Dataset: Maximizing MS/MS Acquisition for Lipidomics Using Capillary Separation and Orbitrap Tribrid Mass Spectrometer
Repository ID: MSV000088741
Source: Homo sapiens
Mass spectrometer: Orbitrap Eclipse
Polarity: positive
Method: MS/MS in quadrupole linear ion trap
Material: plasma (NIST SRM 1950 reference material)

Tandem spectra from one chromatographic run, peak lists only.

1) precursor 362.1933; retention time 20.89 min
**BIG PEAKS [>25%]** 250.0760, 306.2370, 334.2450
**MID-SIZE PEAKS [5-25%]** 56.9660, 69.0620, 70.9700, 98.8760, 123.1231, 128.9890, 134.9790, 136.0961, 138.1370, 159.2031, 165.0291, 214.8891, 229.7790, 232.1380, 248.9411, 280.0760, 281.1600, 299.0170, 304.9991, 316.2471, 327.2681
**SMALL PEAKS [<5%]** 73.9630, 95.0460, 137.0880, 185.1601, 186.0901, 202.1350, 219.1041, 229.0861, 258.9040, 271.0030, 326.3461, 343.9831

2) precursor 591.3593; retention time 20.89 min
**BIG PEAKS [>25%]** 535.3411
**MID-SIZE PEAKS [5-25%]** 373.1820, 429.2440, 479.2940, 485.3130
**SMALL PEAKS [<5%]** 104.1120, 133.0780, 239.0401, 423.2111, 536.1431

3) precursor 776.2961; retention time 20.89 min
**BIG PEAKS [>25%]** 184.0430, 384.9310, 468.8220, 483.8520, 510.9350, 514.8331, 542.9470, 578.9780, 606.0390, 715.9910
**MID-SIZE PEAKS [5-25%]** 95.0450, 97.0720, 121.1070, 237.2561, 252.2080, 254.1661, 298.9781, 355.0380, 356.8760, 384.4541, 399.6850, 400.8680, 426.6770, 427.0420, 441.7581, 472.8271, 475.9210, 484.8180, 520.0031, 525.7900, 526.6960, 527.0840, 537.7960, 552.8860, 564.8830, 592.0040

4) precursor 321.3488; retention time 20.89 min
**BIG PEAKS [>25%]** 54.9431, 56.9711, 67.0790, 69.0920, 70.9991, 83.0771, 85.0731, 95.0971, 97.0830, 109.0670, 121.0380, 123.1030, 135.0271, 303.3260
**MID-SIZE PEAKS [5-25%]** 93.0740, 107.1400, 113.1430, 125.0980, 137.0910, 139.0570, 141.1041, 147.0141, 148.9270, 153.0200, 163.0410, 165.0941, 167.0370, 177.1541, 178.9540, 195.1801, 205.2131, 209.1680, 219.2110, 223.2061, 254.1810, 265.2750

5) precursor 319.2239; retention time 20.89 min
**BIG PEAKS [>25%]** 56.9621, 66.9800, 69.0291, 81.0730, 89.1000, 95.0930, 98.9451, 109.0950, 121.0280, 123.1400, 133.1250, 137.0871, 149.0930, 151.0270, 179.1330, 259.1630, 301.1541
**MID-SIZE PEAKS [5-25%]** 54.9240, 70.9930, 97.0220, 105.0971, 106.9310, 111.0890, 113.0640, 113.9561, 135.0320, 163.1121, 177.1260, 189.1121, 203.1300, 205.1970, 224.9230, 233.0440, 249.1101, 254.9510, 262.8751

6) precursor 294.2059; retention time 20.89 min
**BIG PEAKS [>25%]** 56.9581, 161.0031, 203.1620, 221.1180
**MID-SIZE PEAKS [5-25%]** 101.0851, 102.0370, 122.8901, 124.0161, 148.9840, 156.9920, 165.0040, 171.1881, 175.0640, 179.0540, 198.0331, 238.0700
**SMALL PEAKS [<5%]** 55.0271, 58.9250, 69.1020, 85.1010, 133.1670, 150.0640, 150.9980, 163.9730, 182.0311, 203.8740, 248.0731, 252.0220, 277.0771

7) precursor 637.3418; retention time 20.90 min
**BIG PEAKS [>25%]** 525.2830, 581.3651, 620.2610
**MID-SIZE PEAKS [5-25%]** 61.9120, 71.0080, 95.0371, 97.0800, 184.0940, 328.2570, 354.0390, 393.1640, 469.1641, 513.5000, 551.3980, 619.3550
**SMALL PEAKS [<5%]** 67.0241, 81.0660, 83.1160, 85.0451, 123.0500, 267.0670, 314.3251, 315.2210, 328.7760, 337.0750, 507.2130, 577.5051, 580.8381, 619.7451

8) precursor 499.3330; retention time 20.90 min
**BIG PEAKS [>25%]** 73.9881, 444.2361
**MID-SIZE PEAKS [5-25%]** 58.9551, 203.0380, 262.1780, 387.2230, 388.2650, 443.2060
**SMALL PEAKS [<5%]** 56.9310, 71.0100, 85.0391, 102.1300, 104.0370, 117.0560, 123.1400, 139.1351, 185.0170, 229.0600, 248.1470, 314.2440, 328.2950, 331.2431, 332.2261, 398.2191, 429.3560, 444.8260, 465.3491, 482.2650

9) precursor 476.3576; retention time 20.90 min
**BIG PEAKS [>25%]** 149.0401, 167.0361, 221.1091, 224.9641, 239.1111, 295.0750, 299.0450, 369.1060, 381.3160
**MID-SIZE PEAKS [5-25%]** 73.0351, 91.0370, 117.0340, 199.1051, 227.0270, 281.0391, 285.0620, 313.0851, 339.2200, 355.0800, 363.1160, 420.2180
**SMALL PEAKS [<5%]** 95.1060, 119.0440, 123.0711, 135.0830, 158.9640, 177.1980, 222.9151, 298.2800, 307.2691, 308.0760, 363.9850, 364.3730, 387.1001, 441.1870, 458.2801

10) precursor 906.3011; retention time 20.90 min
**BIG PEAKS [>25%]** 97.0520, 109.0820, 184.0750, 208.1430, 225.0061, 226.1460, 239.1400, 298.9970, 355.1130, 358.8830, 359.2290, 415.0370, 429.1211, 590.0320
**MID-SIZE PEAKS [5-25%]** 81.1150, 83.0770, 86.0641, 90.9441, 112.1191, 123.1420, 129.9960, 148.9750, 152.0260, 165.2120, 180.1280, 221.0590, 269.0940, 284.8300, 295.0130, 341.2640, 354.6801, 429.6620, 589.5861, 633.9820, 712.1760, 730.2361

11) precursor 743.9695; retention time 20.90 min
**BIG PEAKS [>25%]** 490.0500, 533.9741
**MID-SIZE PEAKS [5-25%]** 69.0400, 83.1040, 95.0770, 97.0171, 111.0521, 240.2390, 248.1240, 266.2231, 454.7350, 496.8361, 511.8871, 538.9330, 620.9490, 700.4210
**SMALL PEAKS [<5%]** 67.0010, 71.0900, 73.9860, 81.1121, 85.1090, 109.1350, 112.0410, 140.1581, 170.1421, 184.1110, 196.1181, 222.2520, 284.2951, 399.8120, 412.8370, 427.9390, 469.8831, 525.8881, 620.5830, 646.1691

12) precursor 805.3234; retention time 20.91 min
**BIG PEAKS [>25%]** 310.3181
**MID-SIZE PEAKS [5-25%]** 95.1000, 108.9910, 169.1241, 184.0630, 267.2610
**SMALL PEAKS [<5%]** 81.0331, 82.9590, 111.1281, 123.1171, 151.1070, 249.2391, 310.8910

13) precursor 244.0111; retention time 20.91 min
**BIG PEAKS [>25%]** 54.9640, 83.0861, 159.9110
**MID-SIZE PEAKS [5-25%]** 72.9940, 84.9830, 111.9930, 121.1290, 123.0320, 129.8990, 157.8980, 170.0491, 188.0950, 216.0760, 226.1440
**SMALL PEAKS [<5%]** 57.0511, 57.9951, 81.0900, 97.0501, 103.0021, 111.0310, 113.1411, 116.8531, 132.0331, 133.9970, 141.0701, 153.0241, 155.0621, 155.9040, 162.0620, 162.9831, 177.9061, 188.9591, 197.8670, 198.2070, 201.9740, 213.9591

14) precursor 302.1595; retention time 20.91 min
**BIG PEAKS [>25%]** 99.0900
**MID-SIZE PEAKS [5-25%]** 54.8940, 102.0250, 123.0871, 141.0620, 163.0310, 202.1911, 213.0100
**SMALL PEAKS [<5%]** 56.9661, 81.0691, 84.9860, 95.0981, 107.1110, 145.0681, 150.9951, 242.1731, 255.9630, 267.0040

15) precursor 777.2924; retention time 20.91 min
**BIG PEAKS [>25%]** 239.2551, 282.2680
**MID-SIZE PEAKS [5-25%]** 184.1171, 469.8550, 511.8770, 543.9450
**SMALL PEAKS [<5%]** 86.0740, 95.1060, 185.0580, 238.1640, 239.7450, 385.8890, 427.7300, 468.8730, 553.9690, 565.9230, 579.9690, 592.9030, 607.0281, 717.0220, 742.3340

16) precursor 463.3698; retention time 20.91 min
**BIG PEAKS [>25%]** 359.9741, 407.3011, 463.3640
**MID-SIZE PEAKS [5-25%]** 166.8710, 177.0101, 358.9930, 430.1110, 445.4780
**SMALL PEAKS [<5%]** 69.0050, 70.9630, 72.9830, 81.0081, 83.1150, 91.0690, 95.1280, 97.0620, 123.0330, 125.0830, 137.0370, 139.0300, 142.1070, 148.9870, 149.9990, 165.0050, 179.0570, 297.0551, 299.0790, 330.8540, 341.8770, 347.2130, 351.2331, 389.3011, 399.3310, 403.3021, 427.4010, 446.3491

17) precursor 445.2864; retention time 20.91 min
**BIG PEAKS [>25%]** 203.0470, 333.2310, 389.2880
**MID-SIZE PEAKS [5-25%]** 56.9720, 71.0471, 139.0880, 149.1340, 185.1240, 204.0860, 277.0980, 307.2730, 359.0391
**SMALL PEAKS [<5%]** 69.0311, 73.0770, 81.0501, 83.0691, 85.0770, 91.0640, 109.0970, 111.1230, 121.1350, 123.1171, 135.0970, 137.0700, 151.0841, 163.1120, 164.9960, 167.0331, 177.1541, 186.0560, 193.1411, 221.1030, 341.0381, 385.4091, 417.4320, 427.4400

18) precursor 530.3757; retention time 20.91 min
**BIG PEAKS [>25%]** 184.1030, 418.2931, 474.3661
**MID-SIZE PEAKS [5-25%]** 104.1100, 185.0721, 362.0530, 512.2841
**SMALL PEAKS [<5%]** 105.1131, 362.3720

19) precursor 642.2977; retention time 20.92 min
**BIG PEAKS [>25%]** 389.2570, 445.2970, 501.3430
**MID-SIZE PEAKS [5-25%]** 71.0591, 86.0220, 89.0720, 95.0410, 109.0380, 113.1080, 125.1031, 139.1340, 196.0530, 209.9691, 277.2510, 313.2291, 434.0401, 437.3671, 441.1540, 447.3571, 471.0540, 483.6871, 497.2961, 502.1901, 506.5781, 544.2790, 568.4171, 583.5200, 586.2101, 589.8090, 624.6121, 625.0320
**SMALL PEAKS [<5%]** 73.9590, 165.0741, 201.1421, 495.9430, 589.3890

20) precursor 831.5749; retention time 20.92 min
**BIG PEAKS [>25%]** 184.0031, 413.0360, 413.3680, 441.2371
**MID-SIZE PEAKS [5-25%]** 85.9021, 109.1410, 160.8431, 185.1780, 289.0130, 301.0930, 301.7470, 315.1490, 404.0130, 416.3441, 441.7070, 470.2790, 471.2020, 498.0690, 502.2120, 539.4610, 571.6010, 575.6100, 578.1230, 605.8200, 609.2200, 648.4600, 654.1420, 661.3050, 695.2760, 748.1771, 755.9270, 772.4800, 779.3340
**SMALL PEAKS [<5%]** 112.1521, 488.2470, 768.3390

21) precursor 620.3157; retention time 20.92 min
**BIG PEAKS [>25%]** 61.9430, 71.0680, 81.1171, 95.0160, 104.0980, 109.0420, 184.0130, 227.0990, 328.1730, 343.2070, 353.9690, 441.2421, 509.3700, 561.4321, 565.3530, 603.6470
**MID-SIZE PEAKS [5-25%]** 69.0140, 85.1100, 111.1030, 135.0900, 184.8750, 202.0820, 227.9760, 267.0240, 268.1650, 312.3271, 339.3260, 357.4211, 389.0160, 417.2370, 454.4640, 463.1441, 502.2730, 527.1560, 544.2150, 603.2460

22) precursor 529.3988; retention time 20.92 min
**BIG PEAKS [>25%]** 104.0181, 184.0231
**MID-SIZE PEAKS [5-25%]** 86.0830, 473.3470, 511.4221
**SMALL PEAKS [<5%]** 258.0370, 346.2990, 417.0560, 472.3760

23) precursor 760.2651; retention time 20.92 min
**BIG PEAKS [>25%]** 239.1991, 240.2101, 283.2440
**MID-SIZE PEAKS [5-25%]** 184.0210, 282.2370
**SMALL PEAKS [<5%]** 70.9701, 80.9550, 85.9890, 95.0520, 109.0890, 184.9241, 743.3300

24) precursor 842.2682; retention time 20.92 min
**BIG PEAKS [>25%]** 286.1811, 584.8950, 642.0770
**MID-SIZE PEAKS [5-25%]** 184.0771, 585.2750, 616.0230, 656.0700
**SMALL PEAKS [<5%]** 124.9370, 360.1851, 385.8630, 442.2380, 572.0760, 611.8181, 616.4680, 627.1220, 642.7040, 682.2271, 698.2260, 740.0161, 824.2960

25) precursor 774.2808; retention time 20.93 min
**BIG PEAKS [>25%]** 95.1091, 184.0620, 267.2421, 268.2520, 310.2271, 311.1920
**MID-SIZE PEAKS [5-25%]** 70.9701, 83.1040, 85.0311, 98.1040, 109.0830, 123.0701, 146.9950, 183.0710, 185.1190, 221.0031, 240.0230, 285.3060, 383.8880, 425.8340, 440.8470, 467.7690, 483.8141, 509.7560, 510.0650, 513.8590, 526.0820, 541.8140, 577.8380, 578.1951, 591.0511, 592.5320, 605.1450, 714.9020, 715.2501, 716.4250

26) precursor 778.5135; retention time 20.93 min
**BIG PEAKS [>25%]** 184.0110, 239.2350, 240.2670, 262.3040, 283.2650, 441.3351, 680.5970
**MID-SIZE PEAKS [5-25%]** 70.9670, 80.9770, 86.0911, 87.1031, 96.9571, 109.0200, 114.1281, 142.0690, 250.2310, 262.8481, 280.2890, 282.1670, 500.4431, 502.5341, 518.4520, 518.9941
**SMALL PEAKS [<5%]** 85.0960, 135.0710, 177.1471, 185.1741, 238.9020, 240.7400, 285.0760, 300.1311, 355.2081, 357.0171, 595.3480, 743.5860, 761.3200

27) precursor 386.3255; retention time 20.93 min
**BIG PEAKS [>25%]** 57.0321, 67.0230, 85.0210, 95.0380, 113.0441, 131.0491, 222.1110, 225.0580, 226.0170, 239.0381, 240.0140, 296.0630, 300.0590, 368.3560
**MID-SIZE PEAKS [5-25%]** 70.9631, 72.9310, 74.0290, 81.0910, 83.0880, 91.1130, 92.0710, 99.0240, 109.1260, 123.0600, 127.0191, 149.0370, 149.8730, 158.9500, 167.0650, 177.1461, 221.0690, 227.0201, 227.9700, 299.0730, 327.0620, 369.3051

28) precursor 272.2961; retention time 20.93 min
**BIG PEAKS [>25%]** 56.9961, 57.9270, 66.8870, 68.9660, 70.9621, 81.0481, 83.0190, 93.0390, 95.1301, 97.0070, 100.0830, 109.1100, 111.0970, 121.1070, 125.0181, 135.1030, 143.0950, 149.0281, 152.9210, 163.1160, 230.0860, 254.2330
**MID-SIZE PEAKS [5-25%]** 54.8981, 70.0620, 84.0391, 88.0440, 95.9850, 110.0820, 123.1401, 140.0881, 148.0661, 170.2040, 195.0921, 197.9160, 209.1641, 229.1740

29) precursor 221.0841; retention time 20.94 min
**BIG PEAKS [>25%]** 148.9400
**MID-SIZE PEAKS [5-25%]** 56.9891, 73.0551, 91.1020, 93.0411, 177.0750
**SMALL PEAKS [<5%]** 68.9601, 74.9481, 83.0880, 92.0800, 95.0650, 107.0951, 109.0400, 121.1150, 163.0520, 195.0370, 208.8351, 209.1440

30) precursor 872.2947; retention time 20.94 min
**BIG PEAKS [>25%]** 590.0610
**MID-SIZE PEAKS [5-25%]** 83.0150, 84.9950, 97.9290, 268.2541, 294.3091, 634.0851
**SMALL PEAKS [<5%]** 73.8960, 81.0250, 84.0810, 111.1280, 139.9570, 158.0341, 168.1910, 184.1010, 463.0221, 517.6600, 521.8771, 530.1450, 626.0330, 748.1141, 760.1251, 828.5231

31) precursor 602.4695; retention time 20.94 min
**BIG PEAKS [>25%]** 102.0760
**MID-SIZE PEAKS [5-25%]** 85.0821, 123.0670, 184.1841, 315.0851, 389.2280, 412.8430, 427.6920, 441.4581, 445.3320, 454.7861, 455.2041, 473.2850, 501.4480, 511.4860, 529.3580, 567.5410, 584.5551, 585.3700
**SMALL PEAKS [<5%]** 71.0610, 81.0931, 94.9450, 195.1131, 327.3441, 335.2540, 426.7300, 427.2430, 428.0830, 439.3370, 461.2760, 469.1421, 473.7260, 490.8220, 497.3510, 538.7581, 560.5071

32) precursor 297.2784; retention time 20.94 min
**BIG PEAKS [>25%]** 55.0000, 56.9701, 68.9821, 81.0970, 83.1040, 95.0910, 97.0720, 225.0930, 226.9910
**MID-SIZE PEAKS [5-25%]** 66.9880, 73.0110, 75.0531, 87.0490, 91.0500, 92.9690, 107.0890, 109.0421, 123.0710, 125.0710, 133.0960, 135.1000, 136.9890, 139.1320, 142.9170, 149.0970, 163.0120, 181.1210, 199.0280, 209.0840, 229.0120, 237.1160, 241.1570, 265.0680, 279.2130, 281.0280, 282.9940

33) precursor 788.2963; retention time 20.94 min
**BIG PEAKS [>25%]** 184.0611, 268.2791, 294.3370, 310.2530, 311.3000, 312.2730, 490.0730, 533.9990, 772.3281
**MID-SIZE PEAKS [5-25%]** 69.0130, 71.0270, 80.9980, 83.0770, 85.0480, 86.0960, 95.0520, 98.0730, 109.1370, 110.1150, 111.1330, 125.0200, 154.1411, 169.1071, 170.1011, 267.2490, 269.1560, 293.1770, 607.5051
**SMALL PEAKS [<5%]** 73.9630, 99.1121, 123.0420, 151.0181, 196.1081, 250.2450, 294.7470, 688.1331

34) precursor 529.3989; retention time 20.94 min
**BIG PEAKS [>25%]** 184.0430, 418.3620, 474.3361
**MID-SIZE PEAKS [5-25%]** 105.1250, 185.0380, 362.2850, 512.4000
**SMALL PEAKS [<5%]** 361.9501, 369.4040, 417.3611, 473.2090

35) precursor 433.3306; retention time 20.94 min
**BIG PEAKS [>25%]** 56.9991, 70.9500, 85.0510, 123.1120, 148.9510, 149.9420, 202.0750
**MID-SIZE PEAKS [5-25%]** 58.0380, 69.0610, 72.0600, 81.0960, 83.0511, 84.0430, 86.0140, 102.0990, 111.0340, 119.1160, 120.0990, 124.1350, 135.0790, 143.1320, 145.1000, 167.1860, 184.0551, 193.1060, 202.9300, 216.1411, 265.2370, 284.2470, 284.6960, 285.1281, 318.1610, 334.9401, 339.3290, 355.3780, 416.3440

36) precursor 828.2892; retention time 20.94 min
**BIG PEAKS [>25%]** 184.0340, 670.1020, 684.0510
**MID-SIZE PEAKS [5-25%]** 85.9910, 180.0911, 356.8951, 556.8740, 557.2660, 570.0201, 612.1450, 625.8520, 640.9750, 642.2080, 654.3540, 655.3270, 685.0101, 698.0831, 711.5610, 712.2480, 758.0161, 768.0490, 768.3720, 786.1711, 810.4410, 811.5121
**SMALL PEAKS [<5%]** 119.0530, 242.7810, 324.0050, 450.2220, 452.1880, 515.1501, 535.5400, 599.0820, 602.0440, 610.0870, 754.5040

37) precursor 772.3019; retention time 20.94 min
**BIG PEAKS [>25%]** 184.0401, 490.0370, 534.0250
**MID-SIZE PEAKS [5-25%]** 69.0600, 85.1191, 111.1431, 149.0180, 221.0230, 224.7850, 225.0981, 239.0960, 251.1460, 268.1930, 294.2420, 295.1230, 299.2081, 314.3220, 315.3231, 316.2621, 369.0440
**SMALL PEAKS [<5%]** 71.0211, 73.0060, 74.0080, 86.0891, 98.0850, 125.0400, 140.0820, 167.1300, 186.1230, 196.2081, 228.1180, 298.8351, 355.1711, 601.9100, 674.2280, 728.3370

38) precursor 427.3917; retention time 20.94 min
**BIG PEAKS [>25%]** 139.1310, 185.1270, 203.0410
**MID-SIZE PEAKS [5-25%]** 57.0291, 71.1031, 121.1070, 149.1091, 165.1060
**SMALL PEAKS [<5%]** 69.0851, 95.1170, 157.1331, 167.1461, 204.0150, 205.0670

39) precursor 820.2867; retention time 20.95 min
**BIG PEAKS [>25%]** 71.0510, 98.0750, 183.9760
**MID-SIZE PEAKS [5-25%]** 70.0081, 80.9410, 83.0800, 86.0701, 95.1130, 97.0620, 99.0370, 100.0091, 109.0680, 121.1500, 250.0890, 253.0970, 265.1440, 282.1900, 430.2990, 558.0910, 560.1570, 602.0390, 633.4830, 637.3980, 674.1641, 695.7770, 696.5771, 761.7380, 786.4951
**SMALL PEAKS [<5%]** 123.1040, 125.0820, 324.2891, 447.7000, 516.4950, 544.3120, 637.7510, 802.6951

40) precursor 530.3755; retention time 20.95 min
**BIG PEAKS [>25%]** 183.9951, 418.2531, 419.2570, 475.3911
**MID-SIZE PEAKS [5-25%]** 105.1080, 119.0760, 185.0630, 186.1140, 362.3120, 363.0450, 418.7580, 474.3430, 513.4060
**SMALL PEAKS [<5%]** 68.9271, 73.0201, 86.0760, 95.0640, 101.0540, 106.0790, 109.1420, 125.0551, 133.1701, 135.0500, 137.1420, 181.1401, 219.0510, 305.1511, 347.2430, 363.4420, 370.2030, 427.2590, 458.2610, 470.0310, 474.7640, 503.3461, 513.9811
